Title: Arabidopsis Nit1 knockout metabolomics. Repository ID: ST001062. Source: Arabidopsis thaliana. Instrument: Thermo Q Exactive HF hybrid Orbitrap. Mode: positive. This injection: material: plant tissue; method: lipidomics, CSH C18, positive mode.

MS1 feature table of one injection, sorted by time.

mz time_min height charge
149.0235 0.28 2.8e6 -
202.1261 0.37 2.9e6 -
358.0995 0.37 2.3e6 -
196.0463 0.37 1.6e6 -
259.1476 0.37 8.3e5 -
156.1133 0.37 6.1e5 -
149.0235 0.38 3.9e6 1
252.1087 0.38 3.1e6 -
194.0847 0.38 2.1e6 -
399.1223 0.38 2.0e6 -
236.1679 0.38 1.7e6 1
258.1103 0.38 1.6e6 -
570.2190 0.38 1.5e6 -
207.0592 0.38 1.4e6 -
180.0868 0.38 1.2e6 -
198.0974 0.38 1.2e6 -
287.0552 0.38 1.1e6 -
400.1461 0.38 8.5e5 -
180.0691 0.38 7.7e5 -
145.0496 0.38 7.3e5 -
238.0928 0.38 6.0e5 -
600.2291 0.38 3.9e5 -
268.1043 0.39 3.7e6 -
591.1482 0.39 3.3e6 1
369.1189 0.39 2.9e6 1
332.1343 0.39 2.8e6 -
409.1110 0.39 2.7e6 1
303.0845 0.39 2.6e6 -
249.0374 0.39 2.0e6 -
392.0745 0.39 1.5e6 -
158.0813 0.39 1.3e6 -
808.3035 0.39 1.3e6 -
282.1549 0.39 1.1e6 -
326.1271 0.39 1.0e6 -
610.2136 0.39 1.0e6 -
220.1183 0.39 1.0e6 -
307.0794 0.39 9.3e5 -
185.0325 0.39 9.1e5 -
146.0602 0.39 8.9e5 -
339.0845 0.39 8.8e5 -
469.1114 0.39 8.5e5 -
377.0748 0.39 8.0e5 -
124.0395 0.39 7.5e5 -
621.1584 0.39 6.9e5 -
162.0550 0.39 5.8e5 -
538.2293 0.39 5.5e5 -
236.1141 0.39 5.2e5 -
320.1342 0.39 5.2e5 -
193.1261 0.39 4.8e5 -
797.2058 0.39 4.8e5 -
398.1670 0.39 4.6e5 -
162.0762 0.39 4.5e5 -
422.1660 0.39 4.3e5 -
138.0551 0.39 4.0e5 -
318.1549 0.39 3.9e5 -
352.1504 0.39 3.6e5 -
164.0741 0.39 3.6e5 -
593.1856 0.39 3.6e5 -
573.1379 0.39 3.4e5 -
829.2329 0.39 3.6e6 1
617.1271 0.39 3.6e6 1
230.9905 0.39 2.4e6 -
219.0268 0.39 2.0e6 -
291.0843 0.39 1.3e6 -
302.1347 0.39 1.3e6 -
362.0640 0.39 1.2e6 -
136.0792 0.39 1.1e6 -
373.0799 0.39 1.0e6 -
341.8182 0.39 9.0e5 -
146.0926 0.39 8.7e5 -
145.0096 0.39 8.6e5 -
338.0640 0.39 8.1e5 1
487.1928 0.39 6.8e5 1
540.2449 0.39 6.0e5 1
442.7697 0.39 5.7e5 -
559.1585 0.39 5.6e5 -
136.0620 0.39 5.2e5 -
150.1127 0.40 3.0e6 -
168.0256 0.40 2.7e6 1
143.0817 0.40 2.5e6 -
240.8665 0.40 1.9e6 -
364.0830 0.40 1.1e6 1
141.9130 0.40 9.6e5 -
126.9990 0.40 9.6e5 -
121.0650 0.40 8.7e5 -
192.1421 0.40 8.3e5 -
186.0363 0.40 5.2e5 -
138.0915 0.40 5.1e5 -
538.1328 0.40 4.4e5 -
517.9505 0.40 4.2e5 -
170.0664 0.41 3.6e6 1
236.9051 0.41 3.5e6 -
223.8763 0.41 2.1e6 -
416.9989 0.41 1.9e6 -
254.1614 0.41 1.1e6 -
156.0422 0.41 1.0e6 -
152.0361 0.41 8.8e5 -
234.1255 0.41 8.4e5 -
188.0687 0.41 7.0e5 -
307.1771 0.41 6.9e5 -
132.1264 0.41 6.6e5 -
393.1351 0.41 6.5e5 -
150.0776 0.41 6.4e5 -
173.1399 0.41 5.2e5 -
351.1061 0.41 4.7e5 -
265.0156 0.41 4.7e5 -
201.0891 0.41 4.3e5 -
188.0769 0.41 3.5e5 -
395.1319 0.41 3.3e5 -
179.1181 0.41 1.0e6 -
233.0791 0.41 9.8e5 -
188.1759 0.41 7.8e5 -
335.1106 0.41 6.0e5 -
139.0503 0.41 5.5e5 -
132.1020 0.41 5.5e5 -
148.1141 0.41 5.1e5 -
202.0301 0.41 3.7e5 -
169.0459 0.41 3.6e5 -
129.1024 0.41 3.6e5 -
189.0526 0.42 3.9e6 1
184.0195 0.42 3.5e6 -
166.0864 0.42 1.8e6 -
125.9864 0.42 1.6e6 -
151.0966 0.42 1.1e6 -
229.0377 0.42 1.1e6 -
195.1230 0.42 9.9e5 -
170.0813 0.42 4.9e5 -
240.1961 0.42 4.7e5 -
168.1233 0.42 3.6e5 -
245.0060 0.43 1.6e6 -
167.0130 0.43 1.3e6 -
132.0809 0.43 1.1e6 -
263.0166 0.43 9.0e5 -
275.0432 0.43 5.4e5 -
142.9766 0.43 5.0e5 -
145.0174 0.43 4.8e5 -
305.1000 0.43 4.6e5 -
129.0370 0.43 4.3e5 -
200.0740 0.44 1.1e6 -
432.1872 0.44 5.3e5 -
168.0657 0.44 4.1e5 -
186.0442 0.44 3.5e5 -
259.0483 0.44 1.6e6 -
160.0792 0.44 9.3e5 -
210.0894 0.44 6.2e5 -
241.0838 0.44 4.4e5 -
180.0690 0.44 3.7e5 -
464.2132 0.45 4.1e6 1
172.1334 0.45 4.0e6 -
559.2889 0.45 3.9e6 1
207.1382 0.45 3.7e6 1
335.1605 0.45 3.0e6 1
409.1628 0.45 2.6e6 1
829.2328 0.45 2.1e6 1
221.0924 0.45 2.1e6 -
404.2284 0.45 1.9e6 1
319.1157 0.45 1.8e6 -
344.0535 0.45 1.8e6 1
146.0603 0.45 1.7e6 1
323.0895 0.45 1.6e6 1
517.2037 0.45 1.5e6 1
188.1106 0.45 1.4e6 -
409.1837 0.45 1.4e6 -
432.2596 0.45 1.3e6 -
239.0917 0.45 1.3e6 -
561.3062 0.45 1.3e6 -
610.2141 0.45 1.2e6 1
808.3038 0.45 1.2e6 1
191.1432 0.45 1.2e6 -
302.1601 0.45 1.2e6 -
225.1487 0.45 1.2e6 -
504.2810 0.45 1.2e6 -
231.0997 0.45 1.1e6 -
439.1369 0.45 1.1e6 -
387.2018 0.45 9.5e5 -
182.0814 0.45 9.2e5 -
144.1749 0.45 9.0e5 -
371.1468 0.45 8.8e5 -
542.2369 0.45 8.7e5 -
389.1576 0.45 8.5e5 1
209.1540 0.45 8.1e5 -
404.1916 0.45 7.7e5 -
133.1013 0.45 7.1e5 -
406.2077 0.45 7.1e5 -
638.2455 0.45 7.0e5 -
371.2069 0.45 7.0e5 -
365.1710 0.45 6.8e5 -
538.1330 0.45 6.8e5 -
416.2642 0.45 6.3e5 -
170.1177 0.45 6.3e5 -
191.0817 0.45 6.1e5 -
209.1176 0.45 5.9e5 -
387.1419 0.45 5.7e5 -
137.0963 0.45 5.6e5 -
164.0707 0.45 5.6e5 -
323.2584 0.45 5.6e5 -
180.1022 0.45 5.4e5 -
535.1815 0.45 5.4e5 -
351.1555 0.45 5.2e5 -
437.1216 0.45 5.0e5 -
316.2123 0.45 4.9e5 -
557.2732 0.45 4.8e5 -
317.1011 0.45 4.8e5 -
321.1449 0.45 4.5e5 -
217.1913 0.45 4.5e5 -
213.0907 0.45 4.5e5 -
237.1113 0.45 4.4e5 -
427.1736 0.45 4.3e5 -
427.1370 0.45 4.3e5 -
358.1498 0.45 4.3e5 -
350.2179 0.45 4.3e5 -
189.1275 0.45 4.2e5 -
323.0533 0.45 4.1e5 -
188.1283 0.45 4.1e5 -
333.1318 0.45 4.1e5 -
203.1392 0.45 4.0e5 -
298.0972 0.45 3.9e5 -
385.1266 0.45 3.9e5 -
192.0657 0.45 3.8e5 -
423.1418 0.45 3.8e5 -
257.1024 0.45 3.5e5 -
380.1923 0.45 3.5e5 -
205.0974 0.45 3.5e5 -
149.0963 0.45 3.5e5 -
593.1859 0.45 3.4e5 -
303.1343 0.45 3.4e5 -
193.1438 0.46 3.7e6 1
133.0762 0.46 3.0e6 1
164.0200 0.46 2.9e6 -
235.1808 0.46 1.3e6 -
374.0641 0.46 1.3e6 -
229.1438 0.46 8.8e5 -
210.1703 0.46 8.1e5 -
215.9916 0.46 8.0e5 -
503.3220 0.46 7.8e5 -
336.1081 0.46 7.5e5 -
285.1102 0.46 7.2e5 -
167.1069 0.46 7.1e5 -
543.3147 0.46 7.0e5 -
238.2016 0.46 6.3e5 -
231.1225 0.46 5.7e5 -
323.1242 0.46 5.7e5 -
183.1018 0.46 4.8e5 -
566.3101 0.46 4.6e5 -
381.1659 0.46 4.5e5 -
241.1436 0.46 4.3e5 -
284.1497 0.46 4.3e5 -
272.1497 0.46 4.3e5 -
345.1317 0.46 4.2e5 -
813.2589 0.46 4.1e5 -
264.1808 0.46 4.0e5 -
225.1121 0.46 3.7e5 -
223.0936 0.46 3.7e6 -
258.1340 0.46 3.1e6 1
286.1653 0.46 1.8e6 1
279.0632 0.46 1.5e6 -
179.0350 0.46 1.2e6 -
203.1215 0.47 3.0e6 1
212.0922 0.47 1.8e6 -
147.0919 0.47 1.4e6 -
300.1809 0.47 4.6e5 -
239.1281 0.48 3.5e6 1
159.0654 0.48 3.3e6 -
242.1754 0.48 2.2e6 1
284.1860 0.48 1.9e6 -
256.1547 0.48 1.8e6 1
212.1650 0.48 1.6e6 -
149.1175 0.48 1.6e6 -
257.0425 0.48 1.5e6 -
230.1755 0.48 1.3e6 -
277.0840 0.48 1.1e6 -
251.1857 0.48 7.4e5 -
264.1445 0.48 6.1e5 -
179.1069 0.48 5.9e5 -
443.1685 0.48 4.4e5 -
270.1705 0.48 4.3e5 -
298.1652 0.48 4.0e5 -
234.1339 0.48 4.0e5 -
243.1593 0.48 3.5e5 -
221.1176 0.48 3.4e5 -
328.1759 0.48 3.3e5 -
209.2016 0.49 2.8e6 1
200.1648 0.49 1.8e6 1
217.1072 0.49 1.4e6 -
198.1491 0.49 5.2e5 -
152.0708 0.49 5.1e5 -
265.1438 0.49 3.8e5 -
180.0658 0.49 3.6e5 -
312.1808 0.49 3.5e5 -
261.2540 0.49 8.3e5 -
254.1522 0.49 7.6e5 -
168.1021 0.49 7.1e5 -
181.1589 0.49 4.7e5 -
326.1965 0.49 3.7e5 -
282.1703 0.49 3.6e5 -
238.1781 0.49 3.4e5 -
327.1208 0.49 3.3e5 -
207.1594 0.50 3.3e6 -
183.0783 0.50 1.4e6 -
181.1225 0.50 1.1e6 -
206.0672 0.50 8.9e5 -
224.1859 0.50 7.8e5 -
280.2276 0.50 6.1e5 -
252.2172 0.50 4.4e5 -
144.9824 0.50 3.6e5 -
306.1915 0.50 3.6e5 -
163.1330 0.51 4.1e6 1
289.2489 0.51 2.9e6 -
154.1228 0.51 8.5e5 -
180.1596 0.51 5.1e5 -
282.1473 0.51 4.9e5 -
211.1335 0.51 4.6e5 -
266.1730 0.51 4.5e5 -
273.1853 0.51 3.8e5 -
232.9286 0.51 3.5e5 -
227.1280 0.52 1.2e6 -
214.1798 0.52 1.1e6 1
214.9175 0.52 7.3e5 -
195.1019 0.52 7.1e5 -
246.1703 0.52 7.1e5 -
229.1438 0.52 5.8e5 -
282.2049 0.52 3.9e5 -
230.2118 0.52 3.8e6 -
243.2071 0.52 1.3e6 -
237.1487 0.52 6.6e5 1
264.2326 0.52 6.4e5 -
158.0966 0.53 3.6e6 -
225.1964 0.54 2.8e6 1
198.1492 0.54 6.5e5 -
270.2543 0.54 4.8e5 -
247.1783 0.54 3.3e5 -
258.2069 0.54 3.3e5 -
665.4060 0.55 3.2e6 1
256.1700 0.55 8.1e5 -
292.2638 0.55 3.7e6 1
219.1746 0.55 7.4e5 1
315.3011 0.55 3.7e5 -
187.1266 0.56 2.3e6 1
173.1651 0.56 1.8e6 -
211.1697 0.56 1.8e6 1
193.1590 0.56 1.7e6 1
175.1484 0.56 1.0e6 1
190.1265 0.56 6.8e5 -
272.2336 0.56 6.4e5 1
407.2587 0.56 5.4e5 1
322.2380 0.56 4.7e5 -
257.1684 0.56 3.7e5 -
244.2275 0.57 6.3e5 -
255.9444 0.57 5.8e5 -
163.0755 0.57 5.5e5 -
340.2486 0.57 5.0e5 -
239.1282 0.57 4.5e5 -
261.1103 0.57 4.1e5 -
299.2010 0.57 3.4e5 -
201.0485 0.57 8.8e5 -
256.0802 0.57 4.9e5 -
321.2034 0.57 4.7e5 -
263.1646 0.57 3.8e5 -
244.1912 0.58 8.4e5 -
481.2781 0.58 5.6e5 -
441.2853 0.58 4.2e5 -
279.0938 0.59 2.4e6 1
291.1958 0.59 1.8e6 1
307.2060 0.59 6.0e5 -
336.2537 0.59 4.7e5 -
254.2118 0.59 4.0e5 -
181.1225 0.60 1.6e6 1
272.2224 0.60 7.7e5 -
367.2751 0.60 7.6e5 -
199.1330 0.60 3.3e5 -
192.1386 0.61 1.2e6 1
255.1595 0.61 3.6e5 -
191.1644 0.61 5.8e5 -
460.2700 0.62 1.4e6 1
415.2119 0.62 1.3e6 1
343.2959 0.62 9.3e5 -
432.2386 0.62 6.9e5 -
257.1903 0.65 2.3e6 1
225.1963 0.65 2.2e6 1
340.2487 0.65 1.1e6 1
327.0084 0.65 8.9e5 1
158.1541 0.65 8.5e5 -
368.2801 0.65 4.6e5 1
294.2283 0.65 3.6e5 -
1049.3267 0.66 2.4e6 1
1049.0765 0.66 1.9e6 2
1049.8284 0.66 1.3e6 -
1048.8247 0.66 7.3e5 -
1052.5800 0.66 4.3e5 2
282.9053 0.66 4.3e5 -
317.2114 0.66 3.3e5 -
1052.8306 0.67 4.8e5 2
130.1594 0.68 2.4e6 -
271.1696 0.68 9.4e5 1
271.1445 0.69 1.3e6 1
502.3168 0.69 6.3e5 -
459.2496 0.69 4.3e5 -
419.2408 0.69 4.1e5 -
281.1387 0.69 4.0e5 -
484.3637 0.69 3.8e5 -
